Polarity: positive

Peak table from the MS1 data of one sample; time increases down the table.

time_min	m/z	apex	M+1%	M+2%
9.52	158.005	2.1e1	-	-
9.53	241.889	2.4e1	-	-
9.53	125.982	5.1e0	-	-
9.54	171.997	1.7e1	-	-
9.54	102.010	7.1e0	-	-
9.55	143.963	1.8e1	-	-
9.56	154.992	2.3e1	-	-
9.56	103.959	5.1e0	-	-
9.56	139.025	5.1e0	-	-
9.56	112.519	1.1e1	-	-
9.56	301.899	4.1e0	-	-
9.57	101.072	1.0e1	-	-
9.58	171.156	3.0e0	-	-
9.60	156.968	1.5e1	-	-
9.60	102.125	5.1e0	-	-
9.61	111.981	1.8e1	-	-
9.61	140.998	9.8e0	-	-
9.61	158.009	1.5e1	-	-
9.61	140.966	1.4e1	-	-
9.62	126.952	6.1e0	-	-
9.62	144.980	4.3e0	-	-
9.62	387.169	2.0e0	-	-
9.63	112.960	1.6e1	-	-
9.63	114.971	8.1e0	-	-
9.63	102.032	7.1e0	-	-
9.63	223.983	4.7e0	-	-
9.65	114.073	5.1e0	-	-
9.65	167.982	4.1e0	-	-
9.66	115.967	2.1e1	-	-
9.66	140.990	1.2e1	-	-
9.67	139.989	3.4e1	-	-
9.67	112.515	1.0e1	-	-
9.67	101.014	6.1e0	-	-
9.67	262.874	5.1e0	-	-
9.67	170.985	4.1e0	-	-
9.67	259.898	3.2e0	-	-
9.67	308.895	3.0e0	-	-
9.67	113.015	1.4e1	-	-
9.68	145.928	1.2e1	-	-
9.70	139.993	2.0e1	-	-
9.70	101.508	7.1e0	-	-
9.70	125.967	4.7e0	-	-
9.71	303.889	9.1e0	-	-
9.71	204.986	7.1e0	-	-
9.72	258.893	1.6e1	-	-
9.72	110.526	4.1e0	-	-
9.72	169.980	1.8e1	-	-
9.72	149.951	8.1e0	-	-
9.73	243.894	9.1e0	-	-
9.74	100.012	9.1e0	-	-
9.75	257.900	3.0e0	-	-
9.77	143.959	2.0e1	-	-
9.77	258.898	1.7e1	-	-
9.77	153.982	1.0e1	-	-
9.78	158.004	2.4e1	-	-
9.78	140.996	1.9e1	-	-
9.78	147.976	7.1e0	-	-
9.78	275.899	8.1e0	-	-
9.79	239.908	4.1e0	-	-
9.80	111.985	2.2e1	-	-
9.80	159.972	1.3e1	-	-
9.80	183.081	1.3e1	-	-
9.80	187.973	7.1e0	-	-
9.80	263.869	4.1e0	-	-
9.82	117.961	1.1e1	-	-
9.83	274.864	5.1e0	-	-
9.84	109.519	3.0e0	-	-
9.85	102.033	5.1e0	-	-
9.86	114.974	1.3e1	-	-
9.86	111.865	3.0e0	-	-
9.87	171.996	1.3e1	-	-
9.87	101.075	9.1e0	-	-
9.87	124.953	7.1e0	-	-
9.89	143.965	2.1e1	-	-
9.89	102.006	3.0e0	-	-
9.89	139.990	2.7e1	-	-
9.90	125.969	5.1e0	-	-
9.90	137.998	5.1e0	-	-
9.91	178.987	2.0e0	-	-
9.93	100.013	8.1e0	-	-
9.94	446.252	1.0e1	-	-
9.94	254.917	4.5e0	-	-
9.94	415.211	1.6e1	-	-
9.94	145.928	1.4e1	-	-
9.94	130.012	8.1e0	-	-
9.95	159.968	2.3e1	-	-
9.95	112.520	1.1e1	-	-
9.97	110.022	3.5e1	-	-
9.97	102.126	5.1e0	-	-
9.98	111.983	2.1e1	-	-
9.99	115.969	2.1e1	-	-
10.00	415.220	1.3e1	-	-
10.00	195.911	3.0e0	-	-
10.00	139.990	2.8e1	-	-
10.00	176.976	7.1e0	-	-
10.00	516.296	2.0e0	-	-
10.01	102.097	3.1e0	-	-
10.02	102.033	5.2e0	-	-
10.03	111.518	1.6e1	-	-
10.03	114.973	1.3e1	-	-
10.04	144.993	6.1e0	-	-
10.04	242.889	4.1e0	-	-
10.05	172.003	1.4e1	-	-
10.05	147.973	4.1e0	-	-
10.05	143.960	1.9e1	-	-
10.05	165.994	1.1e1	-	-
10.05	109.022	5.1e0	-	-
10.05	110.514	5.1e0	-	-
10.05	103.958	3.0e0	-	-
10.06	139.986	2.3e1	-	-
10.06	184.986	2.3e1	-	-
10.06	114.081	3.0e0	-	-
10.07	126.962	5.1e0	-	-
10.09	111.522	2.1e1	-	-
10.09	156.967	1.0e1	-	-
10.09	101.070	8.1e0	-	-
10.10	115.968	2.3e1	-	-
10.10	241.885	2.2e1	-	-
10.10	117.935	7.1e0	-	-
10.10	111.110	4.1e0	-	-
10.10	246.947	2.0e0	-	-
10.11	100.012	1.3e1	-	-
10.11	117.962	9.1e0	-	-
10.11	102.018	5.1e0	-	-
10.11	138.990	4.1e0	-	-
10.12	112.519	1.2e1	-	-
10.12	125.966	6.1e0	-	-
10.13	143.964	2.1e1	-	-
10.14	182.980	2.0e1	-	-
10.15	346.298	2.5e1	-	-
10.15	102.132	3.0e0	-	-
10.16	730.297	3.4e1	-	-
10.16	145.928	1.0e1	-	-
10.16	381.286	4.1e0	-	-
10.16	154.994	2.0e1	-	-
10.16	114.975	1.2e1	-	-
10.17	497.316	2.4e1	-	-
10.17	130.007	6.1e0	-	-
10.17	461.288	3.0e0	-	-
10.17	394.106	2.0e0	-	-
10.18	677.376	1.3e1	-	-
10.18	569.241	8.1e0	-	-
10.19	660.384	1.3e1	-	-
10.19	124.964	5.1e0	-	-
10.19	125.961	5.0e0	-	-
10.19	121.108	4.1e0	-	-
10.21	366.152	2.3e1	-	-
10.21	171.997	1.1e1	-	-
10.21	471.272	2.0e0	-	-
10.22	367.147	2.5e1	-	-
10.22	263.880	4.1e0	-	-
10.22	392.286	2.0e0	-	-
10.22	148.967	2.0e0	-	-
10.22	659.361	3.2e1	-	-
10.22	169.976	1.5e1	-	-
10.23	447.266	3.0e0	-	-
10.24	100.012	8.1e0	-	-
10.25	115.969	2.1e1	-	-
10.25	498.317	8.1e0	-	-
10.25	297.245	4.9e0	-	-
10.26	659.379	2.3e1	-	-
10.26	165.982	1.2e1	-	-
10.27	143.962	2.7e1	-	-
10.27	113.014	1.0e1	-	-
10.27	149.961	6.1e0	-	-
10.27	571.227	5.1e0	-	-
10.28	476.282	3.2e1	-	-
10.28	114.969	1.3e1	-	-
10.30	111.518	1.8e1	-	-
10.30	285.131	4.1e0	-	-
10.31	730.286	2.4e1	-	-
10.31	429.192	3.0e0	-	-
10.32	477.279	1.0e1	-	-
10.32	137.992	6.1e0	-	-
10.32	109.520	5.1e0	-	-
10.32	101.510	5.1e0	-	-
10.32	318.308	3.0e0	-	-
10.33	184.986	2.4e1	-	-
10.33	102.010	7.8e0	-	-
10.33	153.131	4.1e0	-	-
10.33	346.300	1.7e1	-	-
10.34	241.889	1.7e1	-	-
10.34	111.982	1.7e1	-	-
10.34	204.980	4.1e0	-	-
10.35	112.520	1.1e1	-	-
10.35	182.190	3.0e0	-	-
10.36	154.960	5.1e0	-	-
10.36	371.318	3.0e0	-	-
10.37	115.969	2.7e1	-	-
10.37	158.004	1.8e1	-	-
10.37	114.972	8.1e0	-	-
10.37	102.512	4.1e0	-	-
10.38	101.012	5.1e0	-	-
10.38	156.001	4.1e0	-	-
10.38	102.030	8.0e0	-	-
10.38	391.306	5.1e0	-	-
10.39	191.177	8.1e0	-	-
10.40	130.010	1.0e1	-	-
10.40	391.306	5.1e0	-	-
10.41	184.982	1.6e1	-	-
